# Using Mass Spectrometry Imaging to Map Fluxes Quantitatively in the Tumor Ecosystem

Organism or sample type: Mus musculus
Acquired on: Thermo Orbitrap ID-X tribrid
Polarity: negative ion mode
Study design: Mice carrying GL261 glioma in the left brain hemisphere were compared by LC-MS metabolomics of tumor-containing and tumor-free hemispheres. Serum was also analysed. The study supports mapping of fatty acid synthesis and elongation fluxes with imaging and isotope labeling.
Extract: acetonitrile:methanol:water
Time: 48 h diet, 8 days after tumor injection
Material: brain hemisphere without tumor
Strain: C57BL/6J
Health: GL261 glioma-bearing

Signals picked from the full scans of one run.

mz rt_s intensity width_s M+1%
235.950 307 2.8e3 25 -
145.014 307 2.7e3 25 -
196.061 307 2.6e3 11 -
232.921 307 2.0e3 23 -
209.027 307 1.9e3 42 -
254.907 307 1.7e3 35 -
437.069 307 1.5e3 8 -
203.056 307 1.4e3 30 -
289.007 307 1.3e3 10 -
209.030 309 2.4e4 61 -
128.035 309 1.3e4 41 -
99.009 309 1.2e4 17 -
173.957 309 1.1e4 11 -
111.009 309 8.2e3 11 -
267.025 309 5.1e3 10 -
134.047 309 5.1e3 11 -
96.985 309 4.4e3 21 -
419.008 309 4.1e3 11 -
496.985 309 4.0e3 10 -
131.046 309 3.5e3 11 -
442.964 309 2.4e3 11 -
234.923 309 2.4e3 29 -
273.943 309 1.8e3 23 -
103.004 309 1.7e3 11 -
426.994 309 1.6e3 8 -
245.114 309 1.6e3 27 -
245.036 309 1.6e3 8 -
73.029 309 1.6e3 8 -
126.905 311 2.1e4 27 -
174.955 311 6.8e3 19 -
159.030 311 4.0e3 11 -
135.030 311 4.0e3 10 -
127.897 311 3.6e3 75 -
236.953 311 3.5e3 48 -
234.933 311 3.1e3 37 -
102.020 311 2.6e3 17 -
130.023 311 2.5e3 23 -
148.033 311 2.4e3 44 -
344.058 311 1.7e3 8 -
188.939 311 1.7e3 27 -
